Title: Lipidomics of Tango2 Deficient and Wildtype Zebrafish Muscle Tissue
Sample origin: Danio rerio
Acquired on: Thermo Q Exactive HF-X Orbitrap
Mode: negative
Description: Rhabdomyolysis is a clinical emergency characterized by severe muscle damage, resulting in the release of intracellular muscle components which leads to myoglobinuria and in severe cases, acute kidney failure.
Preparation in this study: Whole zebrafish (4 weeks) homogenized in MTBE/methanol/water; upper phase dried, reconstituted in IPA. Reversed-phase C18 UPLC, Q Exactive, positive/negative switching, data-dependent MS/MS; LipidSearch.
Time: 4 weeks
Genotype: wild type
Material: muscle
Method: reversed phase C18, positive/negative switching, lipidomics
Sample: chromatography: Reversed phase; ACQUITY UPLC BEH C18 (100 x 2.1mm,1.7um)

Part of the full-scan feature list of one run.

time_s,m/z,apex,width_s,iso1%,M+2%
95,863.6250,2.7e5,10,-,-
95,861.0564,2.3e5,17,-,-
95,367.0350,1.9e5,13,-,-
97,255.1970,9.1e5,24,-,-
97,432.1881,5.7e5,16,-,-
97,313.2387,5.6e5,38,-,-
97,320.1902,3.0e5,13,-,-
97,343.2492,2.7e5,26,-,-
97,485.2191,2.7e5,20,-,-
98,447.3125,5.1e5,9,-,-
98,1765.9542,3.3e5,27,-,-
98,282.0987,2.4e5,14,-,-
98,906.1925,2.3e5,20,-,-
98,254.9865,1.7e5,9,-,-
99,421.1563,2.2e6,16,25,31
99,499.1727,8.6e5,16,-,-
99,385.1792,5.1e5,11,-,-
99,864.5400,3.7e5,10,-,-
99,809.0988,2.8e5,13,-,-
99,297.1445,2.4e5,10,-,-
101,431.1848,2.7e6,16,-,-
101,355.1685,5.9e5,17,-,-
101,455.3025,4.1e5,23,-,-
101,382.2064,3.2e5,10,-,-
101,502.2857,3.1e5,8,-,-
102,475.2633,1.1e6,13,-,-
102,369.2651,4.8e5,35,-,-
102,295.2280,4.6e5,30,-,-
102,560.0423,3.6e5,78,-,-
102,415.0180,2.8e5,16,-,-
102,341.0035,1.8e5,20,-,-
102,264.9908,1.6e5,10,-,-
104,471.0250,2.6e5,27,-,-
104,467.3384,2.4e5,18,-,-
105,459.2318,2.2e6,16,35,-
105,862.6081,1.1e6,6,41,-
105,439.3073,3.8e5,37,-,-
105,501.0159,3.5e5,21,-,-
105,434.0263,2.5e5,23,-,-
107,861.6040,2.9e5,17,-,-
107,921.1729,2.3e5,18,-,-
107,242.1764,2.0e5,8,-,-
107,321.2103,1.9e5,25,-,-
108,285.2076,9.4e5,21,-,-
108,269.2124,5.1e5,35,-,-
108,617.2749,4.0e5,11,-,-
108,427.3071,3.9e5,43,-,-
108,339.2542,3.8e5,41,-,-
108,451.0187,3.7e5,75,-,-
108,475.2266,3.4e5,18,-,-
108,384.2841,3.2e5,21,-,-
108,405.0165,2.7e5,13,-,-
108,485.3502,1.9e5,8,-,-
109,481.2031,1.6e6,27,51,-
109,325.2390,8.6e5,18,-,-
109,593.2754,6.2e5,13,-,-
109,1365.9818,3.6e5,27,-,-
109,548.3012,3.0e5,8,-,-
111,275.2024,1.8e6,17,22,-
111,862.5895,9.6e5,8,45,-
111,681.0469,4.5e5,89,-,-
111,409.2966,4.2e5,32,-,-
111,823.0754,3.9e5,28,-,-
111,846.0826,3.1e5,31,-,-
112,218.9079,1.2e6,22,-,-
112,337.2056,3.9e5,31,-,-
113,863.5155,1.1e6,23,-,-
113,299.2229,4.8e5,18,-,-
113,387.0248,3.1e5,35,-,-
113,440.9970,2.6e5,31,-,-
115,505.2580,1.8e6,15,30,-
115,552.2880,5.6e5,16,-,-
115,1048.6227,4.0e5,16,79,-
115,332.1137,2.8e5,29,-,-
115,483.3339,2.7e5,31,-,-
116,478.2010,3.0e6,14,37,-
116,384.2223,1.3e6,17,33,-
118,565.3248,4.0e5,14,-,-
118,354.2738,3.0e5,19,-,-
118,536.3008,3.0e5,19,-,-
119,301.2179,1.9e6,18,25,-
119,383.2812,1.1e6,25,-,-
119,337.2751,5.3e5,23,-,-
119,279.1635,4.8e5,30,-,-
119,441.3227,4.1e5,55,-,-
119,218.9050,4.1e5,20,-,-
119,381.3016,2.3e5,18,-,-
120,327.1802,9.2e5,38,-,-
120,1015.5852,6.6e5,14,-,-
120,365.2699,5.4e5,22,-,-
120,503.2424,3.8e5,15,-,-
120,365.0030,2.6e5,28,-,-
120,643.2909,2.5e5,8,-,-
122,920.1686,5.8e5,354,-,-
122,1103.6380,4.4e5,11,-,-
122,864.5526,3.1e5,23,-,-
122,497.3496,2.9e5,18,-,-
122,320.9965,2.2e5,11,-,-
123,218.9085,8.5e5,7,-,-
123,487.2631,8.2e5,12,-,-
123,828.4890,4.9e5,9,-,-
123,271.2281,4.3e5,27,-,-
123,207.1389,3.4e5,35,-,-
123,360.2219,3.3e5,11,-,-
123,371.2808,3.2e5,26,-,-
123,423.3124,3.1e5,11,-,-
123,420.9906,2.9e5,30,-,-
124,991.5827,1.1e6,11,54,-
124,353.2702,9.0e5,29,-,-
124,1079.6368,7.4e5,11,36,-
124,355.2859,6.8e5,18,-,-
124,651.0566,6.7e5,37,-,-
124,479.2574,6.5e5,9,-,-
124,842.5052,6.0e5,20,75,-
124,411.3124,5.3e5,25,-,-
124,888.0660,4.4e5,122,-,-
124,469.3544,3.9e5,33,-,-
124,348.2216,3.9e5,9,-,-
124,467.3383,3.4e5,11,-,-
124,455.3380,2.8e5,11,-,-
126,297.2440,1.7e6,22,-,-
126,555.2741,1.2e6,14,43,-
126,619.2906,8.5e5,12,-,-
126,1129.6538,5.7e5,5,-,-
126,1016.5887,4.1e5,11,-,-
126,542.2522,3.8e5,23,-,-
126,579.2299,2.8e5,18,-,-
127,421.2274,1.3e6,14,22,-
127,481.3545,2.7e5,40,-,-
127,321.2106,2.5e5,18,-,-
128,433.2153,4.7e5,11,-,-
128,397.2964,3.8e5,34,-,-
128,653.3031,3.6e5,11,-,-
128,846.0830,3.2e5,14,-,-
130,298.2470,4.5e5,23,-,-
130,434.2376,4.4e5,10,-,-
130,513.3048,3.2e5,12,-,-
130,481.2577,2.4e5,11,-,-
131,862.6062,1.1e6,29,-,-
131,1041.5973,7.8e5,14,63,-
131,452.2791,6.6e5,19,-,-
131,311.2594,5.1e5,22,-,-
131,471.0248,3.0e5,10,-,-
131,367.0347,2.7e5,69,-,-
131,595.2906,2.7e5,11,-,-
132,892.5224,3.2e5,20,-,-
132,1075.0776,2.6e5,7,-,-
134,512.3002,8.5e5,18,-,-
134,550.3170,5.3e5,19,-,-
134,851.1069,2.9e5,15,-,-
134,361.0092,2.5e5,19,-,-
134,221.1547,2.1e5,11,-,-
134,373.0096,1.9e5,11,-,-
135,397.2275,2.0e6,14,22,-
135,485.2802,7.1e5,14,-,-
135,266.9867,3.0e5,19,-,-
135,385.2966,2.8e5,48,-,-
135,328.2575,2.0e5,14,-,-
135,344.9970,2.0e5,14,-,-
137,441.2536,1.3e6,14,21,-
137,529.3139,1.1e6,20,22,-
137,319.2283,2.4e5,16,-,-
137,599.0501,2.2e5,9,-,-
137,415.0178,1.9e5,18,-,-
138,602.3038,4.1e5,20,-,-
138,1091.6181,4.1e5,10,72,-
138,473.2830,4.0e5,44,-,-
138,864.5167,3.5e5,15,-,-
138,794.0759,3.4e5,62,-,-
138,347.2594,3.3e5,19,-,-
138,1017.6022,3.0e5,14,-,-
138,862.5277,2.1e5,10,-,-
139,367.2861,1.0e6,22,-,-
139,231.9318,8.9e5,67,-,-
139,327.2545,7.9e5,23,-,-
139,568.2696,6.8e5,32,35,-
139,507.2737,6.7e5,19,-,-
139,491.2578,6.1e5,8,-,-
139,573.3328,3.2e5,16,-,-
139,921.1727,2.9e5,51,-,-
139,397.3331,2.8e5,14,-,-
141,489.2787,1.9e6,30,34,-
141,253.2176,8.3e5,16,-,-
141,386.2380,8.0e5,11,-,-
141,381.3017,4.2e5,16,-,-
141,304.2365,3.2e5,25,-,-
141,385.0092,2.1e5,11,-,-
141,216.9890,2.0e5,43,-,-
141,365.0030,1.9e5,12,-,-
142,218.9146,1.1e6,39,-,-
142,863.5047,8.5e5,19,-,-
142,323.1899,3.3e5,31,-,-
142,460.1552,2.6e5,24,-,-
142,813.0720,2.4e5,8,-,-
142,264.9906,2.2e5,33,-,-
143,351.2219,1.9e6,16,21,-
143,250.1451,3.8e5,12,-,-
143,241.2174,3.0e5,24,-,-
143,332.9972,2.3e5,8,-,-
145,526.3161,1.2e6,24,-,-
145,303.2335,1.1e6,26,-,-
145,451.2666,4.2e5,15,-,-
145,467.2981,4.1e5,23,-,-
145,1043.6163,3.9e5,12,86,-
145,906.1902,2.6e5,22,-,-
146,528.3107,3.0e6,22,-,-
146,249.1500,2.0e6,19,16,-
146,205.1597,4.2e5,16,-,-
146,669.0526,3.1e5,96,-,-
146,451.3438,2.9e5,38,-,-
146,867.0867,2.3e5,7,-,-
148,425.3280,6.2e5,32,-,-
149,863.5529,8.4e5,27,-,-
149,481.0096,3.4e5,49,-,-
149,207.1390,3.1e5,67,-,-
149,235.9260,2.3e5,18,-,-
149,878.0800,2.1e5,11,-,-
150,450.2637,1.1e6,25,-,-
150,466.2949,1.1e6,24,-,-
150,501.0161,3.3e5,41,-,-
150,837.0935,3.1e5,39,-,-
150,353.2152,3.0e5,34,-,-
150,436.0282,2.4e5,14,-,-
150,632.3203,2.3e5,7,-,-
150,332.1133,2.0e5,24,-,-
150,569.2739,1.6e5,10,-,-
152,552.2748,1.1e6,21,24,-
152,995.6164,4.0e5,7,-,-
152,329.2488,3.9e5,11,-,-
152,554.3039,3.1e5,12,-,-
152,861.6178,3.0e5,35,-,-
153,474.1041,6.5e5,15,-,-
153,218.9081,4.5e5,17,-,-
153,846.0829,3.6e5,52,-,-
153,1083.6696,3.4e5,7,-,-
153,461.0032,3.3e5,109,-,-
153,301.6881,3.2e5,8,-,-
154,614.3479,1.5e6,32,48,-
154,341.2700,4.4e5,29,-,-
154,555.3301,3.8e5,22,-,-
154,527.3195,3.0e5,28,-,-
156,325.2749,1.8e5,8,-,-
157,332.9971,2.2e5,7,-,-
159,542.3002,3.1e5,6,-,-
160,488.1868,3.6e5,205,-,-
160,438.2632,2.7e5,11,-,-
160,539.0319,2.1e5,14,-,-
161,219.8454,8.7e5,32,-,-
161,456.3451,4.4e5,15,-,-
161,628.0442,4.0e5,107,-,-
161,305.2487,2.8e5,24,-,-
163,544.2677,5.1e5,10,-,-
163,255.8222,4.9e5,17,-,-
163,206.9726,4.3e5,40,-,-
163,387.0247,2.6e5,22,-,-
164,552.3324,1.8e6,22,38,-
164,597.3067,2.7e5,21,-,-
164,327.2542,2.1e5,13,-,-
166,492.3109,1.4e6,28,32,-
166,427.0904,6.2e5,18,-,-
166,257.8193,4.4e5,24,-,-
166,429.0874,3.9e5,18,-,-
166,267.2332,3.7e5,18,-,-
167,500.1202,2.7e6,21,31,55
167,863.4996,5.1e5,14,-,-
167,624.1378,3.7e5,11,-,-
167,205.8396,2.9e5,14,-,-
167,537.1005,2.3e5,8,-,-
167,344.9968,1.8e5,7,-,-
167,240.9898,1.7e5,8,-,-
168,590.3483,1.1e6,22,35,-
168,221.8424,5.2e5,28,-,-
168,634.1265,5.0e5,14,-,-
168,910.1447,3.4e5,102,-,-
170,863.5507,8.4e5,14,-,-
170,362.2377,8.3e5,11,-,-
170,538.0941,6.3e5,19,-,-
170,510.1485,4.0e5,19,-,-
170,395.2475,3.9e5,10,-,-
170,636.1234,3.8e5,19,-,-
170,796.0862,3.2e5,77,-,-
170,626.1343,3.2e5,8,-,-
170,813.0729,2.8e5,33,-,-
170,441.2530,2.3e5,14,-,-
171,337.2063,1.9e6,14,22,-
171,735.2993,8.0e5,10,58,-
171,530.3265,7.7e5,26,-,-
171,640.3636,2.7e5,8,-,-
171,201.8020,2.7e5,10,-,-
171,511.0377,1.9e5,15,-,-
173,218.9135,1.1e6,6,-,-
173,610.1387,6.3e5,18,-,-
173,299.2594,4.9e5,32,-,-
173,307.1950,4.0e5,17,-,-
173,516.0907,3.7e5,17,-,-
173,646.1169,3.4e5,15,-,-
173,489.2783,3.1e5,15,-,-
173,560.0426,2.7e5,30,-,-
173,861.6222,2.7e5,19,-,-
173,320.9970,2.2e5,21,-,-
174,509.2897,1.8e6,17,29,-
174,540.0917,2.8e5,15,-,-
174,405.0161,2.3e5,24,-,-
175,536.0972,6.5e5,21,-,-
175,301.6893,3.8e5,12,-,-
175,376.2532,1.8e5,12,-,-
175,435.0076,1.7e5,8,-,-
178,388.2536,1.2e6,15,25,-
178,464.2792,8.5e5,23,-,-
178,644.1190,3.8e5,22,-,-
178,207.8367,2.6e5,29,-,-
180,477.1231,1.3e6,19,-,-
180,502.2950,1.2e6,20,34,-
180,863.5322,1.2e6,12,-,-
180,823.0761,4.3e5,74,-,-
180,467.2238,2.5e5,14,-,-
180,415.0174,1.8e5,7,-,-
181,526.2952,1.2e6,26,33,-
181,395.3171,6.6e5,31,-,-
181,608.1424,6.5e5,22,-,-
181,483.2737,5.8e5,22,-,-
181,488.1457,3.0e5,9,-,-
181,264.9907,2.4e5,45,-,-
182,478.1168,2.9e6,19,28,14
182,403.0909,1.2e6,19,30,66
182,862.5819,5.9e5,12,-,-
182,1365.9817,3.9e5,40,-,-
182,340.2941,3.9e5,26,-,-
182,453.3595,3.6e5,40,-,-
182,228.9893,2.2e5,14,-,-
182,266.9866,2.1e5,9,-,-
184,512.0966,1.0e6,19,27,107
184,496.1778,6.1e5,9,-,-
184,481.0098,3.7e5,12,-,-
184,439.3442,3.5e5,18,-,-
184,471.0251,3.0e5,47,-,-
184,440.9972,2.5e5,56,-,-
184,346.9936,1.7e5,11,-,-
185,381.2327,1.2e6,15,-,-
185,486.1487,9.8e5,16,27,-
185,458.2581,7.7e5,11,-,-
185,256.2364,6.7e5,22,-,-
185,660.2184,4.5e5,11,-,-
185,379.3225,4.2e5,20,-,-
185,367.0184,3.5e5,47,-,-
186,457.2522,1.2e6,14,-,-
186,533.3080,3.5e5,24,-,-
186,1053.6562,3.2e5,12,-,-
186,794.0760,3.1e5,100,-,-
186,297.1532,2.8e5,11,-,-
186,216.9892,2.6e5,8,-,-
186,296.9971,2.3e5,13,-,-
188,1061.6850,9.5e5,19,60,-
188,397.3328,3.7e5,34,-,-
188,235.9261,3.0e5,111,-,-
188,451.0190,2.9e5,19,-,-
188,625.2346,2.6e5,16,-,-
188,361.0098,2.3e5,8,-,-
188,281.2413,2.3e5,7,-,-
189,339.2912,1.9e6,22,-,-
189,1035.6679,6.8e5,13,-,-
189,1109.5883,5.5e5,8,-,-
189,283.1108,4.7e5,12,-,-
189,521.0222,3.5e5,161,-,-
189,441.2532,3.5e5,118,-,-
189,218.9799,2.9e5,79,-,-
189,395.0113,2.3e5,12,-,-
189,245.0796,2.0e5,12,-,-
189,254.9865,1.8e5,12,-,-
190,223.0283,3.3e5,85,-,-
190,341.0033,3.0e5,47,-,-
191,425.2586,7.8e5,18,-,-
191,385.0097,2.1e5,9,-,-
191,353.2155,1.7e5,13,-,-
193,819.0810,4.5e5,242,-,-
193,370.9934,3.3e5,132,-,-
193,864.5181,3.2e5,20,-,-
193,387.0251,3.0e5,40,-,-
194,862.6330,8.6e5,31,-,-
194,469.2849,5.5e5,13,-,-
194,566.1070,4.3e5,7,-,-
194,276.2052,2.5e5,12,-,-
197,1765.9565,3.6e5,69,-,-
197,651.2511,3.0e5,17,-,-
197,447.2762,2.8e5,16,-,-
197,514.3168,2.1e5,5,-,-
198,999.6468,1.1e6,9,64,-
198,1087.6990,9.0e5,9,66,-
198,1094.7430,6.6e5,9,85,-
198,391.0001,5.2e5,8,-,-
198,436.0440,5.2e5,19,-,-
198,556.3192,4.9e5,30,-,-
200,275.2024,1.2e6,17,-,-
200,637.3083,1.1e6,9,32,-
200,507.2739,3.7e5,19,-,-
200,375.1275,2.8e5,11,-,-
200,866.1191,2.2e5,16,-,-
200,246.9999,1.8e5,16,-,-
201,369.3017,1.1e6,25,39,-
201,438.0410,4.9e5,16,-,-
